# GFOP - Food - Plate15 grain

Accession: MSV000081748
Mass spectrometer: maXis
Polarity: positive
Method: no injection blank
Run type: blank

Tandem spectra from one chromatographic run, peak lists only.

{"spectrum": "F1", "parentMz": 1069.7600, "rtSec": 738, "mz": [133.0844, 177.1149, 195.1219, 263.2388, 307.2632, 308.2651, 1067.0599, 1067.7332, 1068.0675, 1069.7573], "h": [14, 9, 8, 25, 100, 29, 9, 8, 13, 58]}

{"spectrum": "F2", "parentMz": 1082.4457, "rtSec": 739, "mz": [177.1128, 195.1213, 239.1506, 245.2238, 263.2357, 264.2369, 307.2643, 308.2681, 657.3681, 1079.4000], "h": [6, 8, 5, 12, 23, 5, 100, 26, 6, 9]}

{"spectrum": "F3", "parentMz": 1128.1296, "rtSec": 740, "mz": [133.0854, 239.1490, 245.2268, 263.2353, 283.1750, 307.2646, 308.2665, 309.2770, 325.2691, 1128.1234], "h": [9, 8, 11, 15, 8, 100, 19, 9, 7, 40]}

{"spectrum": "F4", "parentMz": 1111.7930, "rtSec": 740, "mz": [133.0850, 195.1183, 239.1482, 245.2260, 263.2378, 283.1746, 307.2635, 308.2649, 1108.3197, 1109.4468], "h": [13, 5, 9, 9, 23, 6, 100, 30, 7, 5]}

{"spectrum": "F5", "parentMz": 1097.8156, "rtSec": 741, "mz": [133.0870, 245.2281, 263.2368, 281.2496, 307.2634, 308.2656, 309.2727, 1007.6556, 1008.6525, 1097.8094], "h": [8, 11, 23, 7, 100, 18, 7, 17, 11, 68]}

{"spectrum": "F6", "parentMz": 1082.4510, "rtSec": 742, "mz": [133.0873, 239.1469, 245.2227, 263.2369, 283.1779, 307.2642, 308.2638, 821.6108, 1078.7419, 1079.3868], "h": [6, 6, 8, 18, 6, 100, 18, 6, 6, 8]}

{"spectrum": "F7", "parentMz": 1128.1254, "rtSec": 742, "mz": [133.0870, 195.1238, 239.1438, 245.2257, 263.2370, 307.2635, 308.2666, 309.2766, 1098.3103, 1128.1195], "h": [9, 7, 6, 9, 19, 100, 24, 6, 5, 54]}

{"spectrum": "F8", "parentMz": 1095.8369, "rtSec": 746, "mz": [133.0843, 239.1487, 245.2259, 263.2383, 264.2403, 307.2618, 308.2657, 309.2723, 1007.6454, 1008.6568], "h": [6, 8, 10, 16, 6, 100, 23, 8, 15, 8]}

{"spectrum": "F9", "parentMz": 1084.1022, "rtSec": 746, "mz": [133.0993, 245.2252, 263.2385, 281.2545, 307.2622, 308.2687, 309.2700, 585.3961, 865.6534, 1084.0983], "h": [5, 14, 14, 6, 100, 23, 6, 6, 6, 65]}

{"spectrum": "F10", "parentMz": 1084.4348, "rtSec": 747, "mz": [239.1491, 245.2257, 263.2358, 307.2631, 308.2669, 585.3970, 629.4245, 1082.4077, 1082.7527, 1084.4318], "h": [10, 14, 26, 100, 26, 7, 6, 7, 6, 45]}

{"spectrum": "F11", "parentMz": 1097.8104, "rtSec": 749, "mz": [109.1011, 245.2249, 263.2376, 307.2630, 308.2680, 309.2774, 657.4528, 1007.6514, 1008.6677, 1097.8129], "h": [5, 10, 16, 100, 20, 7, 6, 14, 7, 81]}

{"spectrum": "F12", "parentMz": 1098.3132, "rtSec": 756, "mz": [133.0864, 149.1312, 245.2241, 263.2375, 307.2641, 308.2653, 309.2720, 1007.6542, 1008.6412, 1098.3125], "h": [8, 7, 9, 22, 100, 23, 5, 14, 9, 93]}

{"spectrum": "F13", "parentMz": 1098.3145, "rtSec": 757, "mz": [109.1016, 245.2283, 263.2396, 264.2392, 307.2634, 308.2680, 309.2774, 1007.6478, 1008.6626, 1098.3142], "h": [9, 7, 19, 8, 100, 23, 9, 9, 10, 98]}

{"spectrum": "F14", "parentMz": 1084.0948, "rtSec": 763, "mz": [133.0871, 245.2244, 263.2375, 264.2396, 307.2632, 308.2691, 309.2766, 821.6237, 1082.4106, 1084.0925], "h": [9, 7, 18, 6, 100, 19, 9, 6, 9, 55]}

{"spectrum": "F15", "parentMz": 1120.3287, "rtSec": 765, "mz": [133.0855, 245.2240, 263.2368, 307.2642, 308.2665, 309.2754, 1051.6849, 1118.4465, 1118.8020, 1120.3259], "h": [10, 13, 14, 100, 23, 9, 11, 8, 9, 86]}

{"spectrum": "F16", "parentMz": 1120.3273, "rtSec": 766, "mz": [133.0904, 245.2287, 263.2368, 307.2623, 308.2671, 309.2784, 1117.7700, 1118.4252, 1118.7766, 1120.3258], "h": [7, 8, 17, 83, 20, 9, 8, 6, 11, 100]}

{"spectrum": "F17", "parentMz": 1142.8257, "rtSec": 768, "mz": [133.0867, 195.1233, 245.2261, 263.2348, 307.1915, 307.2641, 308.2654, 351.2839, 1095.7054, 1142.8300], "h": [13, 6, 12, 15, 8, 100, 43, 7, 11, 64]}

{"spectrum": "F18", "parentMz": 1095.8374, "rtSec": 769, "mz": [133.0874, 195.1208, 245.2278, 263.2373, 307.2625, 308.2670, 657.4503, 1007.6489, 1008.6516, 1094.0931], "h": [9, 6, 15, 20, 100, 22, 5, 15, 7, 10]}

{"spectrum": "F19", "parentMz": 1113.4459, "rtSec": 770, "mz": [121.1008, 133.0846, 177.1136, 239.1453, 245.2219, 263.2411, 307.2643, 308.2662, 309.2782, 1113.4517], "h": [7, 10, 8, 7, 7, 13, 100, 21, 8, 46]}

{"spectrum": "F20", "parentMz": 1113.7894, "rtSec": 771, "mz": [133.0882, 177.1112, 245.2262, 263.2368, 307.2635, 308.2677, 309.2762, 351.2924, 1112.0782, 1113.7820], "h": [15, 9, 10, 14, 100, 29, 9, 6, 7, 47]}

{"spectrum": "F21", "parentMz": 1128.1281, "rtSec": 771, "mz": [123.1184, 133.0850, 245.2280, 263.2399, 283.1716, 289.2586, 307.2629, 308.2693, 969.6428, 1128.1298], "h": [6, 11, 7, 22, 6, 6, 100, 17, 5, 53]}

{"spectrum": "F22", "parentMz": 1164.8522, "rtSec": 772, "mz": [133.0865, 245.2258, 263.2386, 307.2241, 307.2628, 308.2675, 1161.7714, 1162.1492, 1163.1521, 1164.8546], "h": [16, 10, 22, 9, 100, 23, 7, 7, 7, 60]}

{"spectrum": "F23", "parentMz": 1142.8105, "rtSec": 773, "mz": [133.0841, 245.2242, 263.2367, 283.1787, 307.2640, 308.2643, 309.2747, 328.2219, 1007.6653, 1095.6816], "h": [5, 5, 18, 7, 100, 28, 10, 5, 5, 10]}

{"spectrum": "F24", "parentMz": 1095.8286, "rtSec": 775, "mz": [245.2286, 263.2361, 283.1759, 307.2645, 308.2682, 309.2733, 1007.6517, 1008.6525, 1093.4225], "h": [7, 15, 4, 100, 26, 5, 10, 7, 4]}

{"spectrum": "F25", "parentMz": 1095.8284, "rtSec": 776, "mz": [239.1506, 245.2259, 263.2360, 281.2467, 307.2627, 308.2670, 309.2739, 1007.6401, 1008.6464, 1093.4117], "h": [5, 12, 19, 5, 100, 26, 6, 10, 10, 5]}

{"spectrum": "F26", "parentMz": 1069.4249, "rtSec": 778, "mz": [133.0853, 245.2269, 263.2393, 307.2628, 308.2664, 865.6405, 909.6539, 1067.4037, 1067.7379, 1069.4236], "h": [11, 13, 27, 100, 38, 10, 11, 14, 14, 62]}

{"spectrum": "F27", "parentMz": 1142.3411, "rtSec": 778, "mz": [133.0851, 195.1220, 245.2251, 263.2298, 264.2424, 307.2618, 308.2686, 309.2795, 1095.7015, 1142.3392], "h": [6, 5, 13, 10, 5, 100, 22, 5, 4, 45]}

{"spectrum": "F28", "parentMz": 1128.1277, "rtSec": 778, "mz": [89.0594, 133.0873, 239.1484, 245.2258, 263.2362, 283.1742, 307.2642, 308.2651, 309.2801, 1128.1168], "h": [6, 5, 7, 8, 12, 6, 100, 20, 8, 47]}

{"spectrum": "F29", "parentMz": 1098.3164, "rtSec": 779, "mz": [133.0853, 245.2259, 263.2366, 307.2643, 308.2668, 309.2742, 657.4506, 1007.6444, 1008.6508, 1098.3141], "h": [7, 10, 18, 98, 22, 6, 7, 15, 8, 100]}

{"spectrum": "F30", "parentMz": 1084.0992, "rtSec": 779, "mz": [133.0865, 177.1105, 239.1452, 245.2271, 263.2389, 264.2428, 307.2643, 308.2659, 1082.4224, 1084.0974], "h": [8, 11, 12, 13, 17, 8, 100, 24, 8, 61]}

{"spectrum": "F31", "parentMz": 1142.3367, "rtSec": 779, "mz": [239.1517, 245.2257, 263.2361, 281.2488, 307.2204, 307.2629, 308.2673, 309.2785, 1095.7080, 1142.3395], "h": [4, 7, 12, 4, 5, 100, 18, 7, 6, 45]}

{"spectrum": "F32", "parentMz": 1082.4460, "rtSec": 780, "mz": [133.0849, 195.1250, 245.2276, 263.2379, 307.2639, 308.2673, 309.2776, 1079.0714, 1079.4099, 1079.7413], "h": [9, 6, 9, 17, 100, 22, 6, 8, 6, 13]}

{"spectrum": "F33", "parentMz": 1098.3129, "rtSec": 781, "mz": [133.0865, 245.2270, 263.2396, 307.2638, 308.2664, 309.2818, 1007.6481, 1008.6500, 1009.6646, 1098.3129], "h": [5, 12, 20, 100, 19, 6, 14, 7, 5, 97]}

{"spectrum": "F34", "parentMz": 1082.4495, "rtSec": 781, "mz": [133.0842, 239.1512, 245.2311, 263.2353, 307.2624, 308.2665, 309.2775, 585.3932, 1078.7415, 1079.0665], "h": [12, 6, 8, 17, 100, 18, 7, 7, 6, 7]}

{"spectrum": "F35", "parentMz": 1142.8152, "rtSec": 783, "mz": [133.0839, 245.2270, 263.2364, 307.2635, 308.2674, 309.2808, 1095.6945, 1142.8315], "h": [9, 13, 10, 100, 19, 8, 5, 43]}

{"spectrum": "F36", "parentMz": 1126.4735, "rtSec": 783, "mz": [133.0878, 177.1107, 239.1546, 245.2267, 263.2383, 307.2634, 308.2643, 309.2762, 1122.7737, 1123.4510], "h": [9, 6, 6, 12, 12, 100, 16, 7, 6, 7]}

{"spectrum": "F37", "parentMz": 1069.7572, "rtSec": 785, "mz": [133.0856, 163.1442, 245.2261, 263.2361, 307.2642, 308.2678, 309.2752, 821.6042, 1068.0859, 1069.7606], "h": [11, 6, 12, 16, 100, 21, 9, 6, 7, 33]}

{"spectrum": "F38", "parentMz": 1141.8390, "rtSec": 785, "mz": [133.0856, 245.2271, 263.2374, 307.2639, 308.2686, 309.2772, 1084.1022, 1084.4331, 1095.6942, 1141.8379], "h": [5, 11, 14, 100, 19, 4, 6, 6, 5, 32]}

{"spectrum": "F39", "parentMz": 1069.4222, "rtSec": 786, "mz": [97.1032, 133.0861, 239.1442, 245.2247, 263.2382, 307.2621, 308.2661, 309.2813, 865.6439, 1069.4235], "h": [7, 13, 7, 11, 21, 100, 21, 7, 7, 36]}

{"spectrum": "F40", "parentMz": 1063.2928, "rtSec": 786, "mz": [133.0850, 177.1141, 245.2262, 263.2357, 307.2630, 308.2661, 1059.4207, 1059.7382, 1061.7642, 1063.2904], "h": [11, 10, 18, 26, 100, 21, 11, 13, 11, 55]}

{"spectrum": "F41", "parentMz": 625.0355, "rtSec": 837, "mz": [540.0062, 622.0291, 623.0320], "h": [10, 100, 17]}
